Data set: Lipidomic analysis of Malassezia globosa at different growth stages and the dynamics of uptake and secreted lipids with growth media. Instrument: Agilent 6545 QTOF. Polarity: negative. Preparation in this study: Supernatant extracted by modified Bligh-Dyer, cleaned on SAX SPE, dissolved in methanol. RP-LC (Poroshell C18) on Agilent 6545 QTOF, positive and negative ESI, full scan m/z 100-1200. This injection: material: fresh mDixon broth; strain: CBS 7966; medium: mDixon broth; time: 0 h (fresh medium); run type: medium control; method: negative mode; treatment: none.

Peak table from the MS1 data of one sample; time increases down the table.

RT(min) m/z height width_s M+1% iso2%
22.04 128.999 1.8e3 5 - -
22.04 461.329 1.5e3 9 - -
22.04 1503.157 2.6e3 7 67 42
22.04 1499.157 2.6e3 6 - -
22.04 218.053 2.5e3 8 - -
22.04 509.317 2.0e3 6 - -
22.04 205.053 1.6e3 3 - -
22.04 399.312 1.5e3 6 - -
22.04 1711.141 1.4e3 5 86 -
22.04 996.081 1.4e3 8 - -
22.04 1527.355 1.4e3 5 - -
22.04 261.004 1.3e3 7 - -
22.04 935.111 1.2e3 4 - -
22.04 528.453 1.2e3 2 - -
22.05 232.012 2.2e3 5 - -
22.05 763.602 2.0e3 5 - -
22.05 431.300 1.7e3 5 - -
22.05 453.290 1.7e3 7 - -
22.05 275.057 1.3e3 9 - -
22.05 201.056 1.2e3 6 - -
22.05 114.005 1.1e3 11 - -
22.05 448.317 1.0e3 4 - -
22.06 1443.190 3.1e3 6 58 32
22.06 187.004 3.0e3 11 - -
22.06 165.041 2.8e3 6 - -
22.06 115.002 2.7e3 2 - -
22.06 145.049 2.5e3 4 - -
22.06 428.272 2.4e3 4 - -
22.06 446.320 2.3e3 9 - -
22.06 186.007 2.3e3 9 - -
22.06 1559.124 2.1e3 5 133 -
22.06 1905.109 1.8e3 6 62 -
22.06 1903.114 1.6e3 6 - -
22.06 607.460 1.2e3 6 - -
22.06 265.052 1.1e3 5 - -
22.06 291.051 3.3e3 7 - -
22.06 290.055 2.7e3 4 - -
22.06 1725.211 2.5e3 7 98 67
22.06 1721.214 1.8e3 7 155 -
22.06 1529.353 1.7e3 5 112 75
22.06 1217.135 1.5e3 7 - -
22.06 371.067 1.5e3 3 - -
22.06 313.218 1.2e3 5 - -
22.06 1682.259 1.1e3 7 - -
22.07 1439.192 2.9e3 6 131 -
22.07 1278.103 2.9e3 6 123 94
22.07 527.449 2.7e3 6 - -
22.07 1781.180 2.1e3 6 - -
22.07 1218.135 2.1e3 7 81 66
22.07 1787.178 1.9e3 7 - -
22.07 843.746 1.7e3 5 - -
22.07 1528.356 1.7e3 4 107 -
22.07 191.001 1.6e3 5 - -
22.07 995.080 1.4e3 7 - -
22.07 1841.146 1.4e3 6 162 -
22.07 997.078 1.3e3 6 76 57
22.07 1069.097 1.2e3 3 72 -
22.07 937.111 1.2e3 5 - -
22.07 1650.178 1.1e3 5 102 -
22.07 764.603 1.1e3 5 - -
22.07 264.056 1.1e3 2 - -
22.07 297.048 2.2e3 5 - -
22.07 472.316 1.9e3 11 - -
22.07 529.464 1.1e3 5 - -
22.08 233.009 2.4e3 9 - -
22.08 105.017 2.4e3 7 - -
22.08 1277.102 2.0e3 6 - -
22.08 104.021 1.5e3 7 - -
22.08 444.321 1.3e3 7 - -
22.08 260.008 1.2e3 6 - -
22.08 474.316 2.5e3 8 33 -
22.08 1681.257 1.3e3 7 - -
22.08 274.060 1.2e3 7 - -
22.08 1623.089 1.1e3 5 - -
22.08 502.365 1.0e3 6 - -
22.09 1788.174 1.4e3 6 - -
22.09 203.016 1.3e3 7 - -
22.09 415.317 2.0e3 10 - -
22.09 1904.112 1.7e3 6 - -
22.09 487.361 1.5e3 6 - -
22.09 203.001 1.2e3 7 - -
22.10 416.325 2.2e3 7 - -
22.10 1683.256 1.0e3 8 84 -
22.11 500.366 1.1e3 7 - -
22.11 144.052 1.1e3 15 - -
22.11 413.309 1.5e3 7 - -
22.13 415.309 1.9e3 4 - -
22.13 202.998 1.1e3 5 - -
22.15 1844.152 1.2e3 1 - -
22.15 247.062 1.1e3 16 - -
22.17 313.079 2.1e3 7 - -
22.18 163.003 1.2e3 2 - -
22.18 533.315 1.1e3 4 - -
22.19 1745.416 2.0e3 4 139 -
22.20 1057.224 1.2e3 3 - -
22.21 415.322 1.1e3 3 - -
22.22 543.318 1.5e3 13 - -
22.22 339.327 1.1e3 6 - -
22.22 132.013 1.1e3 4 - -
22.23 128.998 1.5e3 11 - -
